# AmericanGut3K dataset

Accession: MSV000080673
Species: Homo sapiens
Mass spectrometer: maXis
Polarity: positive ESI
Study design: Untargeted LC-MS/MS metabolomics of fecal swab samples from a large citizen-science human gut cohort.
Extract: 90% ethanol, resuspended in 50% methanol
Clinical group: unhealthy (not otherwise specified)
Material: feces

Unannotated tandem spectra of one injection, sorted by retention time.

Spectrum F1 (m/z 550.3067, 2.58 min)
strong (>30%): 371.2244 550.3104
medium (5-30%): 89.0568 133.0841 177.1121 372.2258 393.2070 437.2350
weak (<5%): 531.2157 547.1742

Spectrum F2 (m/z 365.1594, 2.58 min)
strong (>30%): 363.1600
medium (5-30%): 305.1554 365.1601

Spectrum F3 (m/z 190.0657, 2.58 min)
strong (>30%): 161.0637 190.0665
medium (5-30%): 126.0396 130.9785 139.0485 145.0150 148.0609 161.0360 172.0989
weak (<5%): 138.9751

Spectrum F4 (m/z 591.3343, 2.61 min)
strong (>30%): 204.0849 371.2240 589.2561
medium (5-30%): 126.0527 144.0630 186.0759 233.0704 331.1752 372.2340 393.2096

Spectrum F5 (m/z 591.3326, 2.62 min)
strong (>30%): 204.0852 371.2285 589.2596
medium (5-30%): 126.0539 138.0530 186.0737 305.1529 393.2046 491.2975 574.3082

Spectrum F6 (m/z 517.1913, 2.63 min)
strong (>30%): 437.2345
medium (5-30%): 157.0909 239.1280 241.0859 285.1560 416.0089 434.2877 438.2415 439.2322 496.0872

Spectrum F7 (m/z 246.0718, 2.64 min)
strong (>30%): 86.0955 246.0713
medium (5-30%): 84.0755 87.1005 112.0816 123.0210 130.1028 177.0099 182.1536 228.0745

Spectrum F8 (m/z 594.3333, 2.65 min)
strong (>30%): 415.2518 594.3327
medium (5-30%): 89.0583 133.0845 177.1100 204.0822 416.2550 437.2375
weak (<5%): 371.2227 417.2582

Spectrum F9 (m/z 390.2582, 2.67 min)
strong (>30%): 89.0581 133.0840 371.2258
medium (5-30%): 177.1099 372.2294 388.2528
weak (<5%): 221.1364 283.1735 327.1996 373.2309

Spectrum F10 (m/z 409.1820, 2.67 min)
strong (>30%): 409.1809
medium (5-30%): 407.1918
weak (<5%): 127.0385 181.0529 217.1059 261.1289 269.1739 277.0972 363.1552 393.4558

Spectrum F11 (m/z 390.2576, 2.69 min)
strong (>30%): 89.0581 133.0838 371.2262
medium (5-30%): 177.1099 221.1361 372.2299 388.2529
weak (<5%): 134.0876 327.1991 373.2318

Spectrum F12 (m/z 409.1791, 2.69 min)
strong (>30%): 407.1873 409.1821
medium (5-30%): 349.1821
weak (<5%): 350.1835

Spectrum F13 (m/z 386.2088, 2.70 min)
strong (>30%): 89.0580 133.0837 371.2259
medium (5-30%): 103.0369 177.1095 221.1372 372.2293
weak (<5%): 87.0420 283.1727 327.1988

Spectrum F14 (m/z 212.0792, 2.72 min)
strong (>30%): 161.0631 183.0721 212.0795
medium (5-30%): 152.0569 159.0468 166.0575 195.1219
weak (<5%): 125.0222 147.0355 205.0156

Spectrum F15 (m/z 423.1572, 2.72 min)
strong (>30%): 421.1673 423.1596
medium (5-30%): 207.0512 214.9874 233.0751 275.2195 277.0956 321.1252 363.1512 421.0408

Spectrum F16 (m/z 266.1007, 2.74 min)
strong (>30%): 130.0477 148.0582
medium (5-30%): 84.0428 91.0528 102.0518 131.0499 220.0967 248.0895 266.1033
weak (<5%): 152.0145

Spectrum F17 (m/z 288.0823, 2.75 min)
strong (>30%): 288.0826
medium (5-30%): 271.0289 272.1705
weak (<5%): 109.0611 116.0670 186.0721 191.1142 223.1296 260.0537 267.1013

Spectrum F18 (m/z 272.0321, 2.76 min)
strong (>30%): 156.0092
medium (5-30%): 92.0478 108.0424 157.0130
weak (<5%): 116.0261 158.0063 272.0325

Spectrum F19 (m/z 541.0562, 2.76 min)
strong (>30%): 156.0094 271.0302
medium (5-30%): 272.0352 273.0253
weak (<5%): 157.0115 158.0040

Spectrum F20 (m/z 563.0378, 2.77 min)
strong (>30%): 293.0111
medium (5-30%): 288.0827 294.0140 295.0074 415.2571
weak (<5%): 89.0581 177.1098 311.0172 495.2170 549.2689

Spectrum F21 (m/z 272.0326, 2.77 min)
strong (>30%): 156.0090
medium (5-30%): 92.0475 108.0428 157.0120 272.0323
weak (<5%): 116.0259 158.0054

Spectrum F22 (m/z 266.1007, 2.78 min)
strong (>30%): 130.0476 148.0581
medium (5-30%): 84.0443 91.0524 102.0506 131.0505 149.0610 220.0968 248.0897 266.1000

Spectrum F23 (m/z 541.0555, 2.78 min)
strong (>30%): 156.0091 271.0311
medium (5-30%): 272.0331 273.0257
weak (<5%): 108.0435 158.0067 271.1126 539.2610

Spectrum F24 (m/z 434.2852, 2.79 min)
strong (>30%): 89.0580 133.0839 415.2527 432.2791
medium (5-30%): 177.1099 221.1360 416.2559 417.2583
weak (<5%): 265.1631 371.2262

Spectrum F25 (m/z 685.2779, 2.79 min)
strong (>30%): 415.2525
medium (5-30%): 89.0574 133.0839 156.0093 177.1118 271.0316 416.2549
weak (<5%): 221.1366 415.2048 417.2567

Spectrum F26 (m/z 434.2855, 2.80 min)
strong (>30%): 89.0579 133.0838 415.2526 432.2791
medium (5-30%): 177.1100 221.1362 416.2562 417.2578
weak (<5%): 265.1622 371.2251

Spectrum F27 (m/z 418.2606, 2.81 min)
strong (>30%): 89.0580 133.0837 134.0872 177.1100 416.2556
medium (5-30%): 90.0616 178.1135 221.1364 222.1396 415.2519

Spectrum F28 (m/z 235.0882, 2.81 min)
strong (>30%): 235.0886
medium (5-30%): 89.0569 126.0620 138.0351 147.0347 161.0369 176.9992 204.2268 205.0163 231.0324

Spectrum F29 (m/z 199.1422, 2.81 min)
strong (>30%): 199.1419
medium (5-30%): 115.0400 115.9748 121.0635 126.1263 135.0760 135.9483 154.1226 171.1424
weak (<5%): 181.0872

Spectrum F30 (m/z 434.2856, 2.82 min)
strong (>30%): 89.0581 133.0839 415.2526 432.2794
medium (5-30%): 177.1101 221.1360 416.2562
weak (<5%): 327.1986 371.2267 417.2593

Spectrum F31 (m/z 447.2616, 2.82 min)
strong (>30%): 103.0368 429.2319
medium (5-30%): 89.0581 131.0690 133.0842 177.1103 191.0871 235.1149 430.2366 447.2615

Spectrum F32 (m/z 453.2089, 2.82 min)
strong (>30%): 451.2144
medium (5-30%): 393.2077 453.2090
weak (<5%): 394.2101

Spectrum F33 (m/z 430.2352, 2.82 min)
strong (>30%): 89.0578 133.0838 415.2527
medium (5-30%): 177.1099 221.1357 416.2563
weak (<5%): 87.0423 103.0371 265.1631 371.2253

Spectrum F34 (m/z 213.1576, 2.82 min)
strong (>30%): 213.1574
medium (5-30%): 86.0948 140.1447 168.1373 185.1647
weak (<5%): 95.0621 97.0631 100.0740 153.0226 211.1736

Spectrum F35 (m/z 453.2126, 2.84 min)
strong (>30%): 451.2138
medium (5-30%): 393.2077 453.2119
weak (<5%): 394.2112

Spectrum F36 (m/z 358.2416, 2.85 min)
strong (>30%): 89.0580 341.2120
medium (5-30%): 103.0736 131.1165 133.0814 138.0519 147.0965 177.1076 342.2224 358.2462

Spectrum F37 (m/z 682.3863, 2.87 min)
strong (>30%): 89.0581 133.0840 503.3068 682.3862
medium (5-30%): 177.1103 204.0830 459.2756 504.3086 525.2911 569.3074

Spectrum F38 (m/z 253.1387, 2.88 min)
strong (>30%): 253.1383
medium (5-30%): 89.0546 101.0623 103.0401 136.0759 158.0795 161.0946 195.1350 199.0011 235.1985

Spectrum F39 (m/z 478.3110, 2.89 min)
strong (>30%): 89.0580 133.0837 459.2788 476.3057
medium (5-30%): 177.1096 221.1356 460.2821
weak (<5%): 265.1621 415.2526 461.2847

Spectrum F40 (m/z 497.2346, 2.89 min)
strong (>30%): 497.2349
medium (5-30%): 495.2405
weak (<5%): 130.0820 133.1005 181.0993 250.9365 263.0693 265.1042 285.0963 393.1963

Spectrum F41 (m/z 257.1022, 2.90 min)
strong (>30%): 147.0356 160.0439 257.1006
medium (5-30%): 138.0338 182.0551 182.1298 204.0726 205.0146 235.0886 249.0395

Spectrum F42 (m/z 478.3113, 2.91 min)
strong (>30%): 89.0579 133.0837 459.2792 476.3057
medium (5-30%): 177.1100 221.1359 460.2825
weak (<5%): 265.1624 415.2523 461.2845

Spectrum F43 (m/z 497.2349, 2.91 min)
strong (>30%): 495.2390 497.2352
weak (<5%): 133.0876 266.1091 319.1346 393.2096 437.2328 438.2356

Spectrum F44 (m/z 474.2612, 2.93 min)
strong (>30%): 89.0579 133.0839 459.2796
medium (5-30%): 177.1103 221.1359 460.2832
weak (<5%): 103.0371 265.1623 371.2268 415.2520

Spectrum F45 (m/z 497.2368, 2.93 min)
strong (>30%): 495.2408
medium (5-30%): 437.2354 497.2356
weak (<5%): 438.2420

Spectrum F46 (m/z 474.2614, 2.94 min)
strong (>30%): 89.0580 133.0841 459.2791
medium (5-30%): 103.0367 177.1103 221.1359 460.2826
weak (<5%): 87.0420 265.1630 415.2539

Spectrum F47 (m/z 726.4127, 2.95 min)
strong (>30%): 133.0842 547.3328 726.4163
medium (5-30%): 89.0583 177.1113 204.0860 503.2984 548.3300 569.3226 707.3109

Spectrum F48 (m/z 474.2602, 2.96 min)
strong (>30%): 89.0582 133.0839 459.2804
medium (5-30%): 103.0374 177.1097 221.1356 371.2269 460.2816
weak (<5%): 131.0677 265.1638

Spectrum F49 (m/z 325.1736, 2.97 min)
strong (>30%): 164.0684 182.0796
medium (5-30%): 126.0888 133.0830 136.0739 137.0761 183.0815 325.1753
weak (<5%): 83.0836 307.1541

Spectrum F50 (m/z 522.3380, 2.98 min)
strong (>30%): 89.0579 133.0838 503.3054 520.3320
medium (5-30%): 177.1098 221.1359 265.1622 504.3089 505.3100 522.3367

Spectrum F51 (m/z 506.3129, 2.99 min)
strong (>30%): 89.0580 133.0838 177.1099 503.3059 504.3096
medium (5-30%): 87.0423 134.0875 178.1135 221.1362 265.1624

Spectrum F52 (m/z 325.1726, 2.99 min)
strong (>30%): 164.0686 182.0791
medium (5-30%): 126.0873 136.0733 165.0705 183.0811
weak (<5%): 83.0840 122.0598 124.0743 307.1691

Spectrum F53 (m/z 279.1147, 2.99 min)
strong (>30%): 138.0281 147.0348 279.1135
medium (5-30%): 89.0568 160.9975 182.0550 183.0598 205.0167 226.0806 249.0403

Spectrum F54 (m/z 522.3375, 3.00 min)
strong (>30%): 89.0580 133.0838 503.3057 520.3324
medium (5-30%): 177.1099 221.1359 265.1625 504.3094 505.3111 522.3380

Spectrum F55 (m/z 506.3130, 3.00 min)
strong (>30%): 89.0580 133.0838 177.1098 503.3053 504.3088
medium (5-30%): 87.0424 134.0875 178.1130 221.1364 265.1624

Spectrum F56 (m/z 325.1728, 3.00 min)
strong (>30%): 136.0725 164.0686 182.0797
medium (5-30%): 124.0747 126.0890 165.0740 183.0816 325.1694
weak (<5%): 83.0851 89.0593

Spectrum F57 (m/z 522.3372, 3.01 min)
strong (>30%): 89.0580 133.0839 503.3055 520.3319
medium (5-30%): 177.1100 221.1363 504.3091
weak (<5%): 265.1622 505.3109 522.3369

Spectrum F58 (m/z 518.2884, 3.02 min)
strong (>30%): 89.0581 133.0838 503.3053
medium (5-30%): 177.1100 221.1362 504.3089
weak (<5%): 87.0427 103.0372 134.0876 265.1615

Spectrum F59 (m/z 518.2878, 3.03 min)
strong (>30%): 89.0582 133.0841 503.3058
medium (5-30%): 103.0374 177.1103 221.1379 504.3091
weak (<5%): 87.0425 265.1626 459.2772

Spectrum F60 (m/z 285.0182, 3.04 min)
strong (>30%): 156.0093 285.0175
medium (5-30%): 92.0495 108.0431 158.0037
weak (<5%): 133.0806 149.0213 227.0856 246.0401 260.0887
